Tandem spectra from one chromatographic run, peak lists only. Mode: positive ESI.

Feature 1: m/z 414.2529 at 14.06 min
ions <- data.frame(mz_array = c(170.075, 196.134, 210.183, 214.033, 219.132, 303.172, 344.215, 386.219, 395.332, 396.249, 397.228),
  intensity_array = c(103, 37, 36, 54, 32, 89, 31, 79, 210, 999, 262))

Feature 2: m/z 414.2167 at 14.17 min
ions <- data.frame(mz_array = c(170.081, 210.067, 213.995, 224.056, 227.073, 228.105, 245.105, 287.072, 301.005, 354.224, 386.244, 394.268, 395.307, 396.246, 397.267, 412.330),
  intensity_array = c(102, 39, 62, 30, 40, 31, 64, 30, 78, 52, 69, 102, 126, 999, 251, 35))

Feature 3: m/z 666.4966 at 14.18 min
ions <- data.frame(mz_array = c(283.188, 284.276, 296.083, 309.260, 310.121, 310.283, 311.217, 314.116, 333.398, 334.772, 391.223, 391.928, 435.082, 453.325, 455.292, 461.197, 483.202, 488.053, 509.260, 521.342, 527.397, 602.209, 605.188, 630.377, 631.332, 642.827, 649.110, 649.318),
  intensity_array = c(999, 114, 158, 833, 127, 101, 127, 92, 92, 96, 438, 102, 126, 92, 116, 178, 161, 258, 97, 112, 94, 194, 158, 203, 207, 125, 168, 129))

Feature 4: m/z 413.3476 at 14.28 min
ions <- data.frame(mz_array = c(149.039, 170.137, 170.923, 174.959, 187.023, 188.999, 190.991, 196.116, 203.088, 205.022, 210.060, 214.085, 245.006, 259.021, 269.272, 283.207, 283.741, 300.164, 301.087, 302.053, 315.120, 351.241, 355.266, 384.175, 393.277, 395.270, 396.220, 397.260),
  intensity_array = c(46, 110, 90, 52, 68, 163, 50, 67, 57, 60, 45, 85, 93, 69, 46, 44, 51, 46, 999, 176, 56, 51, 49, 48, 107, 50, 820, 104))

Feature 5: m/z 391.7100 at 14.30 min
ions <- data.frame(mz_array = c(113.110, 149.006, 150.015, 166.942, 259.871, 260.288, 260.715, 267.095, 279.053, 280.128, 375.148, 375.287),
  intensity_array = c(61, 999, 65, 221, 31, 37, 59, 30, 437, 40, 65, 37))

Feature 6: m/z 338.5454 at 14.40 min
ions <- data.frame(mz_array = c(109.132, 111.123, 121.103, 123.116, 125.098, 128.087, 135.147, 139.095, 142.146, 149.098, 150.131, 151.049, 163.195, 177.063, 198.150, 205.197, 207.106, 212.203, 226.138, 240.165, 247.196, 254.241, 268.217, 282.162, 303.271, 304.276, 321.269, 322.309),
  intensity_array = c(72, 68, 77, 56, 52, 59, 86, 46, 39, 127, 45, 42, 53, 47, 48, 85, 40, 42, 58, 56, 60, 71, 54, 41, 999, 229, 818, 234))

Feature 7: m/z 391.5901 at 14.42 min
ions <- data.frame(mz_array = c(112.925, 148.977, 166.928, 167.066, 195.063, 211.137, 227.100, 237.140, 249.072, 253.140, 255.158, 260.058, 265.093, 267.152, 268.145, 269.129, 278.223, 279.033, 279.981, 289.088, 307.104, 317.244, 331.250, 333.261, 345.167, 360.206, 373.231, 375.238),
  intensity_array = c(35, 999, 163, 32, 98, 39, 37, 42, 40, 49, 35, 43, 55, 105, 819, 260, 40, 348, 59, 48, 107, 31, 61, 40, 35, 35, 85, 46))

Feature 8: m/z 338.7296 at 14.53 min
ions <- data.frame(mz_array = c(109.061, 111.087, 121.096, 125.058, 135.098, 142.111, 143.117, 144.007, 149.156, 151.104, 152.176, 156.058, 164.081, 183.041, 184.978, 195.149, 205.117, 219.207, 226.198, 240.093, 247.224, 254.114, 268.273, 296.324, 303.274, 304.250, 321.248, 322.138),
  intensity_array = c(101, 133, 71, 102, 119, 79, 86, 236, 114, 110, 71, 95, 70, 70, 116, 78, 102, 101, 86, 87, 92, 83, 103, 81, 841, 176, 999, 106))

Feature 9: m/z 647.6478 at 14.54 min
ions <- data.frame(mz_array = c(527.325, 528.332, 529.361, 567.298),
  intensity_array = c(999, 310, 51, 107))

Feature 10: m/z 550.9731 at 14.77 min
ions <- data.frame(mz_array = c(225.084, 271.101, 296.070, 296.324, 298.323, 299.312, 300.367, 314.118, 404.725, 409.358, 426.187, 427.355, 433.321, 461.318, 463.147, 468.116, 474.367, 487.272, 503.216, 503.773, 505.271, 521.436, 531.340, 532.340, 533.269, 534.278, 535.334),
  intensity_array = c(36, 61, 42, 40, 999, 229, 57, 30, 33, 42, 33, 39, 34, 112, 45, 47, 43, 49, 51, 33, 38, 56, 82, 171, 113, 76, 129))

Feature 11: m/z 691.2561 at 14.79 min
ions <- data.frame(mz_array = c(571.353, 572.301, 573.372, 689.433),
  intensity_array = c(999, 264, 53, 505))

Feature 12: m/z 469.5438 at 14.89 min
ions <- data.frame(mz_array = c(164.897, 183.084, 197.022, 270.187, 270.990, 279.116, 285.116, 286.303, 313.053, 317.334, 324.991, 338.116, 339.096, 354.678, 357.007, 358.209, 361.272, 370.053, 371.162, 380.116, 387.116, 393.242, 409.741, 413.055, 420.678, 442.178, 443.116, 451.451),
  intensity_array = c(371, 293, 311, 808, 999, 934, 365, 279, 951, 829, 339, 712, 582, 279, 926, 451, 413, 400, 420, 309, 297, 695, 410, 602, 469, 367, 721, 716))

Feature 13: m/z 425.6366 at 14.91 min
ions <- data.frame(mz_array = c(169.084, 171.990, 191.142, 239.085, 240.053, 243.116, 245.272, 263.241, 269.241, 271.109, 284.241, 300.085, 322.116, 327.276, 339.066, 385.022, 394.273, 395.178, 397.349, 402.022, 402.255, 402.960, 406.162, 407.053, 407.349, 408.170, 408.995, 423.522),
  intensity_array = c(161, 125, 234, 555, 618, 212, 126, 146, 134, 488, 217, 299, 147, 517, 283, 197, 449, 465, 279, 139, 268, 313, 999, 153, 992, 305, 462, 352))

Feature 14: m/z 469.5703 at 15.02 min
ions <- data.frame(mz_array = c(173.068, 256.950, 267.152, 268.167, 283.151, 294.182, 300.241, 313.073, 328.157, 334.195, 337.108, 339.091, 341.228, 342.112, 351.365, 357.085, 369.113, 385.723, 413.173, 414.162, 418.249, 421.285, 423.335, 438.333, 450.273, 450.984, 451.248, 452.243),
  intensity_array = c(143, 173, 179, 205, 361, 289, 196, 333, 246, 148, 165, 301, 150, 189, 150, 768, 354, 201, 999, 257, 163, 210, 209, 211, 146, 246, 148, 250))

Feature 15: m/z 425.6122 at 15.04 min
ions <- data.frame(mz_array = c(179.186, 217.074, 239.176, 244.165, 245.232, 270.108, 271.048, 283.167, 299.156, 308.322, 310.742, 327.244, 334.326, 350.243, 365.199, 367.238, 376.246, 377.290, 378.289, 382.194, 392.219, 394.358, 403.749, 406.241, 407.038, 407.337, 408.296, 413.117),
  intensity_array = c(109, 170, 323, 185, 130, 114, 113, 155, 117, 250, 117, 168, 128, 125, 169, 212, 172, 999, 643, 202, 130, 331, 113, 421, 379, 931, 586, 112))

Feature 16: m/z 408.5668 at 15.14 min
ions <- data.frame(mz_array = c(172.156, 188.073, 198.094, 226.108, 227.160, 240.123, 241.234, 242.131, 268.078, 269.154, 282.127, 283.180, 284.181, 294.176, 308.188, 310.124, 322.168, 350.251, 351.250, 352.205, 364.299, 365.306, 366.245, 367.228, 380.261, 381.252, 390.222, 391.316),
  intensity_array = c(43, 31, 51, 250, 54, 187, 47, 53, 185, 33, 50, 32, 43, 35, 75, 53, 57, 999, 300, 55, 227, 75, 765, 194, 343, 107, 245, 81))

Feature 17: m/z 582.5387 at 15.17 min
ions <- data.frame(mz_array = c(271.009, 272.009, 273.144, 283.337, 300.096, 302.089, 303.040, 325.200, 326.373, 423.368, 441.262, 445.247, 446.317, 453.978, 494.146, 518.301, 522.345, 523.418, 524.261, 525.249, 535.172, 552.273, 553.238, 563.365, 563.567, 564.218, 564.576, 574.769),
  intensity_array = c(68, 414, 76, 82, 70, 221, 80, 110, 369, 69, 87, 110, 75, 75, 112, 80, 158, 68, 71, 174, 70, 999, 498, 153, 119, 78, 72, 85))

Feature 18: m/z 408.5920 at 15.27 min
ions <- data.frame(mz_array = c(225.148, 226.135, 227.094, 239.088, 240.137, 242.031, 255.065, 266.226, 267.097, 268.128, 282.184, 283.166, 308.140, 322.286, 336.208, 350.232, 351.266, 352.202, 364.202, 365.246, 366.280, 367.286, 368.272, 377.280, 380.268, 381.234, 390.313, 391.243),
  intensity_array = c(105, 283, 138, 75, 276, 72, 95, 88, 108, 411, 114, 117, 138, 74, 85, 999, 399, 87, 312, 195, 800, 424, 71, 84, 380, 193, 426, 251))

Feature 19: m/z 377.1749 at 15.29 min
ions <- data.frame(mz_array = c(110.108, 157.086, 183.046, 195.078, 197.081, 199.142, 209.068, 211.080, 213.114, 223.044, 225.148, 227.134, 237.158, 249.163, 250.105, 251.145, 252.130, 253.171, 265.106, 269.202, 279.183, 283.168, 293.179, 294.229, 297.241, 307.198, 308.233, 335.195),
  intensity_array = c(112, 125, 165, 95, 159, 140, 148, 107, 172, 160, 109, 168, 189, 303, 126, 806, 153, 264, 96, 89, 85, 148, 999, 143, 185, 248, 99, 111))

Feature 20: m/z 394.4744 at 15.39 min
ions <- data.frame(mz_array = c(134.095, 135.112, 173.095, 252.149, 268.115, 282.227, 322.178, 323.203, 324.155),
  intensity_array = c(999, 76, 46, 40, 38, 79, 291, 390, 84))

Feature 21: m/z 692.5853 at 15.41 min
ions <- data.frame(mz_array = c(375.277, 376.267, 544.233, 556.262, 556.402, 557.238, 574.255, 575.332, 608.312, 626.308, 627.312, 643.338, 644.314, 645.343),
  intensity_array = c(110, 46, 37, 150, 34, 37, 70, 43, 63, 103, 53, 999, 615, 103))

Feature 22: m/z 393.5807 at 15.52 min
ions <- data.frame(mz_array = c(195.084, 199.056, 211.054, 212.168, 225.136, 251.146, 252.185, 253.096, 254.090, 265.178, 267.156, 268.095, 269.119, 270.164, 297.155, 309.102, 335.223, 375.337),
  intensity_array = c(35, 63, 58, 41, 44, 46, 43, 54, 31, 52, 203, 999, 366, 67, 46, 45, 102, 50))

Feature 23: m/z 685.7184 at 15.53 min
ions <- data.frame(mz_array = c(236.989, 300.177, 315.177, 376.303, 389.428, 406.180, 421.490, 477.304, 515.241, 532.240, 573.114, 580.407, 594.366, 603.486, 629.241, 634.867, 641.962, 642.399, 651.303, 667.303, 678.396),
  intensity_array = c(75, 114, 139, 465, 599, 651, 675, 408, 495, 753, 128, 281, 411, 83, 228, 999, 379, 619, 880, 401, 154))

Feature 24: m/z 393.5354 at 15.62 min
ions <- data.frame(mz_array = c(199.068, 211.171, 225.167, 227.156, 239.085, 251.144, 265.143, 267.157, 268.139, 269.127, 270.184, 291.126, 297.264, 309.206, 335.217, 336.285, 375.224),
  intensity_array = c(115, 97, 38, 32, 38, 104, 35, 227, 999, 370, 37, 39, 30, 81, 128, 36, 61))

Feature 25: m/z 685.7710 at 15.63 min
ions <- data.frame(mz_array = c(243.022, 307.084, 310.054, 320.054, 403.085, 405.104, 409.115, 428.774, 429.080, 429.845, 476.272, 481.566, 489.343, 513.419, 514.251, 515.118, 515.333, 577.350, 600.084, 629.678, 639.616, 640.241, 648.303, 649.301, 656.366, 658.571, 667.428, 674.835),
  intensity_array = c(232, 94, 107, 191, 140, 216, 125, 262, 93, 102, 186, 167, 174, 108, 151, 328, 999, 170, 110, 201, 145, 105, 107, 261, 110, 163, 291, 185))

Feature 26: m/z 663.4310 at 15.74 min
ions <- data.frame(mz_array = c(336.088, 405.156, 449.192, 489.380, 495.199, 496.176, 497.209, 549.273, 551.211, 552.230, 607.272, 607.876, 608.258),
  intensity_array = c(46, 62, 72, 93, 295, 125, 36, 86, 957, 354, 999, 33, 363))

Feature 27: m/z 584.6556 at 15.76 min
ions <- data.frame(mz_array = c(228.834, 244.005, 272.119, 302.018, 303.122, 305.128, 314.147, 339.111, 371.196, 372.207, 411.219, 426.257, 440.200, 473.323, 498.355, 510.214, 511.366, 548.375, 551.180, 554.292, 555.315, 556.386, 565.283, 566.204, 566.516, 567.211, 568.455, 574.237),
  intensity_array = c(97, 75, 565, 105, 82, 93, 115, 89, 226, 76, 92, 113, 101, 90, 87, 78, 79, 140, 96, 999, 797, 102, 164, 106, 159, 86, 131, 91))

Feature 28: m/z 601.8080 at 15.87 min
ions <- data.frame(mz_array = c(349.142, 350.123, 459.245, 460.291, 471.283, 545.391),
  intensity_array = c(999, 140, 132, 43, 30, 41))

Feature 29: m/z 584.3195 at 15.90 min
ions <- data.frame(mz_array = c(197.147, 326.274, 333.108, 334.179, 371.157, 395.866, 399.272, 418.209, 429.180, 431.234, 453.366, 457.355, 474.045, 498.258, 499.097, 500.143, 515.086, 521.149, 524.178, 530.221, 547.210, 548.500, 554.278, 555.297, 565.307, 566.374, 566.816, 567.430),
  intensity_array = c(267, 362, 395, 273, 999, 336, 396, 308, 342, 472, 300, 425, 268, 394, 463, 325, 351, 344, 404, 309, 307, 384, 754, 373, 261, 532, 427, 912))

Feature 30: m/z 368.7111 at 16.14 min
ions <- data.frame(mz_array = c(130.149, 137.090, 143.046, 144.065, 145.992, 147.053, 163.972, 173.178, 186.116, 203.147, 215.080, 215.241, 229.053, 236.179, 266.969, 268.185, 269.070, 273.178, 291.116, 321.147, 323.212, 324.219, 327.147, 337.272, 346.337, 349.148, 350.110, 353.928),
  intensity_array = c(237, 164, 211, 999, 154, 108, 135, 156, 131, 126, 196, 200, 256, 149, 215, 386, 221, 112, 101, 204, 330, 307, 155, 202, 130, 330, 261, 145))

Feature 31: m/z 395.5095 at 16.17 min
ions <- data.frame(mz_array = c(134.139, 172.013, 173.163, 183.048, 194.136, 195.100, 214.126, 228.153, 241.160, 243.121, 251.997, 268.158, 269.169, 270.102, 272.116, 283.218, 307.012, 311.164, 312.167, 323.123, 337.131, 348.117, 349.148, 350.199, 372.751, 376.699, 377.236, 378.241),
  intensity_array = c(132, 177, 123, 135, 207, 209, 164, 114, 201, 167, 173, 294, 688, 372, 151, 186, 118, 999, 113, 138, 199, 188, 162, 241, 125, 154, 997, 158))

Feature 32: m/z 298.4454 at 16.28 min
ions <- data.frame(mz_array = c(142.032, 152.947, 179.967, 183.053, 198.062, 211.022, 238.181, 242.060, 253.051, 254.153, 266.272, 279.263, 280.012, 280.984),
  intensity_array = c(115, 66, 428, 42, 61, 35, 62, 77, 73, 45, 32, 140, 999, 59))

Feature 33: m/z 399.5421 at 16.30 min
ions <- data.frame(mz_array = c(130.986, 147.125, 153.022, 159.042, 163.904, 189.027, 199.241, 215.054, 217.095, 225.084, 269.084, 292.241, 296.188, 296.710, 299.054, 300.032, 327.242, 329.191, 337.118, 344.209, 347.272, 353.175, 353.956, 359.156, 380.163, 381.211, 382.191, 396.460),
  intensity_array = c(140, 280, 124, 98, 104, 100, 100, 115, 411, 105, 140, 142, 298, 120, 104, 999, 159, 149, 139, 145, 105, 118, 100, 325, 138, 429, 216, 92))

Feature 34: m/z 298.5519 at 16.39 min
ions <- data.frame(mz_array = c(139.084, 152.990, 170.023, 179.999, 185.956, 215.168, 233.897, 236.147, 242.053, 243.090, 245.210, 253.140, 280.041, 280.819, 281.076, 282.196),
  intensity_array = c(48, 79, 38, 554, 108, 73, 36, 52, 127, 136, 39, 34, 999, 109, 51, 72))

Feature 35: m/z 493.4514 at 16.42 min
ions <- data.frame(mz_array = c(197.138, 265.191, 274.991, 321.226, 322.251, 323.826, 337.162, 339.148, 340.197, 344.188, 351.147, 352.180, 359.123, 361.089, 364.722, 365.756, 381.148, 382.283, 387.212, 411.397, 431.022, 433.242, 435.201, 446.839, 447.361, 452.205, 474.302, 484.214),
  intensity_array = c(504, 949, 282, 339, 356, 386, 939, 673, 282, 322, 277, 901, 422, 492, 791, 522, 999, 334, 283, 350, 340, 309, 406, 439, 544, 380, 403, 524))

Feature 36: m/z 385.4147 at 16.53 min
ions <- data.frame(mz_array = c(109.131, 145.071, 159.119, 161.165, 163.122, 173.128, 177.055, 187.026, 191.169, 193.097, 201.167, 203.196, 213.094, 217.090, 219.132, 227.044, 231.034, 241.151, 255.023, 255.261, 259.123, 299.207, 311.256, 315.148, 327.192, 367.276, 368.333, 369.174),
  intensity_array = c(148, 79, 64, 54, 52, 47, 48, 43, 46, 43, 44, 55, 78, 69, 113, 71, 46, 209, 48, 68, 65, 57, 72, 47, 79, 999, 233, 47))

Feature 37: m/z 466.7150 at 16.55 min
ions <- data.frame(mz_array = c(194.117, 210.141, 211.177, 212.129, 222.193, 240.176, 254.178, 257.022, 278.142, 283.123, 294.297, 295.281, 296.225, 297.263, 312.210, 313.246, 314.283, 315.336, 333.046, 337.185, 342.330, 368.279, 387.127, 392.044, 448.327, 449.365, 450.272, 451.040),
  intensity_array = c(63, 598, 71, 73, 380, 411, 62, 58, 58, 195, 128, 60, 999, 175, 529, 158, 145, 65, 76, 98, 193, 55, 57, 59, 183, 83, 56, 73))

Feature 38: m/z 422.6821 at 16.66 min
ions <- data.frame(mz_array = c(134.103, 135.072, 148.086, 149.064, 195.100, 296.221, 322.203, 336.232, 337.174, 338.250, 350.176, 351.218),
  intensity_array = c(445, 39, 168, 36, 57, 133, 150, 999, 340, 47, 92, 63))

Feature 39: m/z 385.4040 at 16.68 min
ions <- data.frame(mz_array = c(131.084, 133.177, 185.209, 191.196, 217.037, 228.022, 228.928, 231.131, 248.116, 255.147, 264.053, 283.264, 284.326, 287.012, 299.210, 301.120, 311.930, 328.227, 338.116, 340.257, 341.039, 342.058, 355.961, 357.147, 361.763, 366.216, 367.231, 368.355),
  intensity_array = c(101, 95, 89, 191, 110, 90, 115, 102, 147, 81, 130, 122, 148, 110, 332, 125, 101, 239, 152, 203, 401, 100, 92, 133, 157, 124, 999, 231))

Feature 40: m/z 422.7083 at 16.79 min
ions <- data.frame(mz_array = c(134.104, 135.092, 148.123, 322.261, 336.219, 337.211, 338.216, 350.243, 351.261),
  intensity_array = c(280, 53, 132, 77, 999, 333, 57, 112, 81))

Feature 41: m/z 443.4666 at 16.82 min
ions <- data.frame(mz_array = c(149.022, 209.004, 218.140, 258.995, 261.038, 262.057, 265.178, 283.074, 287.149, 291.022, 300.130, 318.173, 337.049, 344.224, 357.841, 371.120, 374.148, 389.146, 389.375, 397.432, 399.075, 414.416, 415.213, 425.023, 425.416, 426.258, 427.242, 433.209),
  intensity_array = c(170, 188, 159, 179, 999, 251, 190, 187, 180, 195, 217, 699, 209, 575, 211, 186, 518, 257, 195, 163, 239, 335, 167, 247, 190, 299, 255, 280))

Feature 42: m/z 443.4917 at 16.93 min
ions <- data.frame(mz_array = c(184.897, 234.959, 261.051, 262.120, 263.139, 274.966, 275.777, 277.151, 294.944, 295.678, 316.094, 318.182, 333.058, 336.106, 337.254, 342.188, 344.117, 358.864, 374.094, 382.986, 387.179, 397.950, 399.188, 422.238, 423.426, 425.135, 427.178, 429.013),
  intensity_array = c(125, 133, 999, 222, 149, 87, 88, 94, 154, 114, 117, 264, 127, 87, 104, 97, 213, 93, 185, 139, 106, 117, 184, 132, 104, 114, 123, 128))

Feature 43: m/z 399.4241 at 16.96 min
ions <- data.frame(mz_array = c(147.061, 148.146, 183.991, 203.150, 217.010, 256.209, 284.119, 290.131, 296.212, 297.259, 298.134, 300.118, 311.259, 313.270, 315.091, 327.220, 328.114, 335.026, 338.835, 375.654, 380.059, 380.319, 382.070, 383.157, 387.019, 389.992, 391.272, 397.252),
  intensity_array = c(797, 139, 127, 93, 405, 94, 113, 88, 836, 127, 102, 999, 126, 142, 85, 123, 139, 254, 94, 119, 123, 215, 93, 178, 99, 113, 108, 156))

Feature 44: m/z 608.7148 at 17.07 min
ions <- data.frame(mz_array = c(218.210, 268.876, 269.129, 308.121, 323.178, 337.053, 348.053, 354.990, 375.116, 383.147, 439.195, 457.148, 463.393, 493.147, 519.443, 528.241, 547.281, 547.486, 552.290, 559.303, 560.241, 570.152, 571.362, 580.373, 585.400, 589.323, 590.276, 593.491),
  intensity_array = c(283, 283, 420, 253, 262, 350, 301, 833, 272, 288, 267, 401, 485, 330, 663, 261, 999, 625, 409, 256, 632, 562, 440, 259, 424, 653, 465, 258))

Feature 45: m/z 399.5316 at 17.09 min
ions <- data.frame(mz_array = c(147.002, 164.055, 198.147, 217.075, 219.167, 242.869, 244.112, 254.209, 256.120, 258.100, 296.185, 300.102, 301.053, 302.148, 304.116, 308.210, 311.228, 315.134, 327.290, 329.210, 341.098, 354.149, 371.260, 376.816, 378.023, 380.173, 382.159, 383.052),
  intensity_array = c(245, 145, 175, 589, 114, 123, 118, 114, 176, 124, 118, 999, 178, 127, 241, 145, 161, 143, 135, 116, 125, 143, 311, 156, 114, 268, 205, 125))

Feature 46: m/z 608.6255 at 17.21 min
ions <- data.frame(mz_array = c(268.786, 280.022, 284.893, 325.960, 342.807, 354.383, 354.987, 375.254, 390.335, 444.835, 462.335, 470.897, 476.392, 477.272, 503.178, 521.210, 537.272, 545.127, 548.978, 551.068, 561.397, 561.822, 572.272, 577.469, 589.268, 591.469, 597.429, 602.147),
  intensity_array = c(106, 80, 103, 78, 77, 104, 999, 140, 88, 85, 73, 67, 78, 85, 80, 105, 65, 71, 61, 64, 84, 74, 78, 116, 112, 145, 80, 70))

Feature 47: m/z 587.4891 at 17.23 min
ions <- data.frame(mz_array = c(208.053, 251.116, 281.155, 301.742, 327.932, 335.137, 348.272, 373.001, 393.113, 395.178, 429.147, 457.168, 474.248, 475.248, 497.304, 501.220, 503.117, 528.803, 530.334, 531.262, 535.539, 542.147, 543.088, 543.387, 570.282, 570.490, 571.740, 579.246),
  intensity_array = c(94, 77, 71, 115, 81, 145, 87, 68, 276, 105, 75, 72, 392, 109, 119, 111, 74, 78, 999, 155, 88, 76, 132, 108, 91, 93, 71, 186))

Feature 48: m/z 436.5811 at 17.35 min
ions <- data.frame(mz_array = c(134.067, 148.145, 170.064, 194.054, 195.120, 238.956, 239.157, 266.272, 310.062, 323.198, 330.053, 336.219, 337.217, 338.304, 350.238, 351.273, 352.170, 364.323, 365.275, 390.467, 390.806, 391.224, 392.368, 407.262, 418.201, 419.352, 420.196, 421.292),
  intensity_array = c(329, 169, 67, 59, 101, 52, 53, 47, 48, 61, 50, 779, 351, 76, 999, 334, 88, 215, 89, 56, 89, 169, 50, 91, 74, 90, 53, 71))

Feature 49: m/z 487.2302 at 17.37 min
ions <- data.frame(mz_array = c(275.097, 280.303, 305.110, 312.170, 315.160, 337.115, 339.127, 343.147, 344.055, 345.203, 356.709, 370.929, 380.272, 398.241, 444.273, 444.681, 455.306, 465.210, 465.769, 467.008, 467.482, 468.280, 469.220, 471.245, 477.200, 477.335, 477.745, 485.271),
  intensity_array = c(187, 130, 999, 269, 206, 170, 475, 234, 169, 526, 141, 133, 150, 129, 137, 151, 130, 176, 379, 233, 241, 239, 137, 440, 243, 151, 174, 225))

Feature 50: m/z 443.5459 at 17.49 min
ions <- data.frame(mz_array = c(227.074, 261.068, 262.208, 275.843, 300.878, 309.162, 318.175, 337.017, 341.196, 351.183, 359.762, 360.818, 373.179, 374.244, 376.834, 386.293, 388.410, 389.129, 396.993, 399.171, 400.148, 401.022, 401.819, 407.763, 422.735, 425.283, 426.273, 427.150),
  intensity_array = c(289, 983, 202, 211, 220, 186, 664, 204, 272, 263, 189, 269, 367, 808, 186, 382, 240, 909, 301, 211, 382, 275, 197, 238, 212, 426, 344, 999))

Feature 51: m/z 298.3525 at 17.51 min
ions <- data.frame(mz_array = c(113.084, 124.039, 132.147, 142.008, 147.973, 180.016, 185.959, 197.116, 198.139, 213.022, 237.106, 238.025, 238.214, 242.032, 243.176, 250.803, 252.073, 253.066, 254.151, 255.118, 268.214, 271.240, 274.243, 278.023, 279.184, 280.058, 281.115, 282.990),
  intensity_array = c(42, 32, 34, 46, 30, 922, 41, 95, 82, 39, 60, 38, 35, 298, 55, 35, 102, 44, 114, 41, 58, 45, 69, 41, 117, 999, 108, 41))

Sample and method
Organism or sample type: Fungi
MS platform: amaZon X
Preparation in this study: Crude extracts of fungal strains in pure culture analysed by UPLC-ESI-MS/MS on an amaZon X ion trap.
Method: UPLC-ESI-MS/MS, amaZon X
Material: crude extract of pure fungal culture
Setting: root endosphere isolate
Dataset: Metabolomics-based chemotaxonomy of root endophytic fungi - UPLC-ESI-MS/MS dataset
